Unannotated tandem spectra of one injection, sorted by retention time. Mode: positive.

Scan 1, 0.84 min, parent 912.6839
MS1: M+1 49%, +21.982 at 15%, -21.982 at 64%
912.6840 100
184.0775 33
890.6810 10
262.0598 4
42.9365 2
140.1464 2
185.0761 2
199.9852 2
249.8296 2
303.3071 2
328.6865 2
369.7624 2
391.6533 2
549.1498 2
581.9429 2
613.5407 2
649.8839 2
698.9717 2
701.8766 2
734.3227 2
753.8350 2
805.5013 2
845.4973 2
857.8423 2
874.0786 2
895.5151 2
505.3526 2
506.2218 2

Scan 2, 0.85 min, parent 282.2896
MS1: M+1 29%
274.2865 100
256.2747 16
88.0766 9

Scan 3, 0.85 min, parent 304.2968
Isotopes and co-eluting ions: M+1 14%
256.2769 100
74.0594 53
304.2967 53
57.0702 42
88.0806 32
118.0876 32
56.0514 21
71.0868 21
85.1029 21
86.0963 21
185.1277 21
286.2805 21
40.9156 11
43.0563 11
58.0640 11
60.0425 11
67.0449 11
68.0498 11
69.0645 11
70.0632 11
91.0585 11
93.0744 11
95.0891 11
100.9377 11
104.0722 11
111.1196 11
113.0642 11
122.0901 11

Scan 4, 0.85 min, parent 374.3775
374.3735 100
256.2747 67
304.3089 67
41.9240 33
103.0339 33
122.0854 33
124.0530 33
131.0375 33
162.8586 33
164.8753 33
231.2708 33
246.2373 33
286.8372 33
287.3015 33
300.0703 33
326.1410 33
326.3618 33
329.2779 33
334.8068 33
356.3684 33
365.8489 33
230.1671 29
230.8478 29
232.7864 29
233.1833 29
235.0411 29
236.8783 29
239.2787 29

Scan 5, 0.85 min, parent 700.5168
700.5071 100
184.0814 60
363.1417 40
45.0297 20
62.9384 20
71.0370 20
97.1074 20
111.1521 20
130.8895 20
142.1835 20
171.1156 20
264.2780 20
268.1831 20
282.3374 20
305.9734 20
374.3599 20
416.8408 20
433.2948 20
439.0623 20
484.8061 20
549.6472 20
559.4598 20
571.5847 20
580.3607 20
634.4173 20
656.3487 20
660.9329 20
673.8469 20

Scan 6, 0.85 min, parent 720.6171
184.0795 100
185.0818 7

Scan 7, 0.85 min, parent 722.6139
720.5861 100
184.0795 88
185.0838 12
186.0812 9

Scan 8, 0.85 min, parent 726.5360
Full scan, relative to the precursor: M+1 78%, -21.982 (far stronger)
184.0775 100
726.5325 79
667.4523 22
722.5718 20
585.5183 12
180.2234 8
521.4778 8
543.4540 8

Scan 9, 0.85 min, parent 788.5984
184.0795 100
185.0818 20
647.5250 10
186.0831 7
726.5477 7

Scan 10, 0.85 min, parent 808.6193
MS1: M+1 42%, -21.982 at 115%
808.6194 100
184.0795 42

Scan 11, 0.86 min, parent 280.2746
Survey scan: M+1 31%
150.0294 100
149.0293 88
201.0521 22
59.0502 11
101.0621 11
202.0696 11
55.0563 5
57.0767 5
58.0726 5
70.8903 5
72.0284 5
81.0706 5
87.0457 5
105.8750 5
107.0670 5
121.0427 5
122.0343 5
183.1769 5
222.7801 5
232.2937 5
269.2616 5
276.0889 5
181.1757 5
183.0210 5
185.0629 5
185.9185 5
186.7760 5
187.8089 5

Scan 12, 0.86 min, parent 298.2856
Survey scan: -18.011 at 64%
280.2705 100
56.0493 63
81.0693 63
95.0878 63
136.0640 63
55.0563 31
67.0531 31
69.0786 31
83.0886 31
89.0620 31
107.0888 31
122.0700 31
123.1188 31
149.0310 31
150.0346 31
202.0537 31
262.2648 31
58.0298 16
71.0525 16
82.0708 16
84.0767 16
90.0462 16
91.0559 16
97.0286 16
109.1023 16
121.1061 16
130.0581 16
167.0389 16

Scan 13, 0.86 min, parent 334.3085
272.2679 100
228.2354 24
66.9794 12
88.0754 12
84.0638 6
95.9311 6
102.0946 6
104.0121 6
132.1031 6
142.8581 6
159.0344 6
210.2354 6
214.2566 6
218.7874 6
232.9475 6
241.8183 6
280.2799 6
291.2097 6
292.1866 6
298.3567 6
310.2017 6
226.2292 5
231.0744 5
231.9961 5
234.8518 5
236.2451 5
236.7487 5
237.1706 5

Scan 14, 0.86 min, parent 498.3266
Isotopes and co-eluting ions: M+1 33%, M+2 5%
376.2715 100
123.0564 5

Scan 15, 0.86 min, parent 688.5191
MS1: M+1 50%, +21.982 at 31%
547.4950 100
376.2715 23
184.0777 9
280.2799 6
123.0580 4
548.1430 4
641.8768 4

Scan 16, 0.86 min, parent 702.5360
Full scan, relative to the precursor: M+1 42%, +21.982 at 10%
184.0815 100
702.5401 45
547.4917 25
561.5165 21
86.0990 5

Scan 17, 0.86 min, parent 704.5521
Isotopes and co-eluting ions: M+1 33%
184.0796 100
704.5568 67

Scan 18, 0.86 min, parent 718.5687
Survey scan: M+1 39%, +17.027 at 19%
184.0815 100
718.5698 64
704.5456 12

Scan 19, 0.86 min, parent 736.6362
718.5698 100
184.0815 45
595.4908 44
186.0852 11
311.2744 6
577.5512 6
185.0839 5

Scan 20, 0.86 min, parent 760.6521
184.0796 100
185.0839 6

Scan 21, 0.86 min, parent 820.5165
760.6189 100
184.0796 32

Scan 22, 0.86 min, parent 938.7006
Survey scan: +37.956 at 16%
938.7115 100
820.6174 40
184.0777 28
502.0255 14
679.5909 14
104.8824 7
185.0782 7
218.0044 7
287.3304 7
349.1365 7
359.2078 7
388.4479 7
448.1408 7
451.7031 7
457.4320 7
462.6740 7
521.1253 7
524.8470 7
563.2996 7
618.4734 7
755.5344 7
762.0420 7
765.5804 7
788.3316 7
847.3584 7
866.0208 7
921.6183 7
625.6625 6

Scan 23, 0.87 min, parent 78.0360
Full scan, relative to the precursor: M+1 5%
51.0234 100
52.0220 67
43.5316 33
48.8702 33
50.0175 33
50.1458 33
52.3896 33
41.9705 29
42.9890 29
43.9070 29
44.9449 29
46.0101 29
47.0127 29
52.9117 29
54.9094 29
55.9862 29
56.9928 29
58.0823 29
61.0167 29
62.0397 29
62.1859 29
62.3334 29
62.6367 29
62.8404 29
62.9775 29
63.3304 29
63.8953 29
64.0752 29

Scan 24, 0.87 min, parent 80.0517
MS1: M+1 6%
80.0526 100
53.0386 25
64.0021 4
78.0398 4
41.0388 3
42.0443 3
42.9393 3
44.0254 3
44.9477 3
45.0524 3
46.9963 3
48.0036 3
48.9970 3
51.0254 3
52.0200 3
52.9148 3
54.0092 3
55.9021 3
56.0093 3
57.9720 3
59.9892 3
60.9706 3
64.9455 3
65.9060 3
67.0542 3
67.8819 3
76.9634 3

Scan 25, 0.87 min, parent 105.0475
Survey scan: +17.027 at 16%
51.0224 100
50.0195 50
77.0374 50
80.0514 50
94.9522 50
105.0466 50
41.0316 43
44.0496 43
44.9817 43
46.0397 43
47.9744 43
49.0580 43
56.0377 43
58.0576 43
61.9490 43
71.9878 43
72.8753 43
73.0001 43
75.0070 43
78.0398 43
81.9562 43
82.0581 43
82.9401 43
85.0628 43
86.0781 43
87.0037 43
87.9633 43
88.9321 43

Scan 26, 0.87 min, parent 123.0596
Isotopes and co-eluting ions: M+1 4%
80.0526 100
78.0360 45
123.0596 17
53.0406 15

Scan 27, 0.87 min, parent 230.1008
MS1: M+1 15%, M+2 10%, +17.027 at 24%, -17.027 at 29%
80.0514 100
78.0360 24
123.0596 18
53.0396 7

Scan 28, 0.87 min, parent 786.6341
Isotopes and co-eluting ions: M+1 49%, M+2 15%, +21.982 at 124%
786.6358 100
184.0777 54
780.5852 17

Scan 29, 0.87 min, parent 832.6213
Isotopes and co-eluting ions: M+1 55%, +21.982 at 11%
832.6219 100
184.0815 45
786.6398 30

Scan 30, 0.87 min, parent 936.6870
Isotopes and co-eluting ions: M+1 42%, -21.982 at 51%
884.6356 100
184.0815 18
125.1261 5
194.8730 5
200.8867 5
208.8074 5
231.1641 5
298.8983 5
335.7283 5
400.7618 5
418.4207 5
426.0677 5
473.6603 5
496.7681 5
518.5779 5
536.5701 5
555.4653 5
566.8876 5
606.5227 5
631.1054 5
646.6461 5
658.6989 5
695.5249 5
703.9899 5
727.2720 5
752.4395 5
777.2631 5
796.2471 5

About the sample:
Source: Homo sapiens
Acquired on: ABI Sciex 6600 TripleTOF
Study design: Untargeted metabolomics of MCF-7 breast cancer cells comparing control cells with YEATS4 knockdown cells. The study tests how this histone crotonylation reader affects fatty acid metabolism. Pooled QC samples were also run.
Sample: strain: MCF-7; genotype: YEATS5 knockdown; material: breast cancer cells; sample source: MCF-7 cell
Data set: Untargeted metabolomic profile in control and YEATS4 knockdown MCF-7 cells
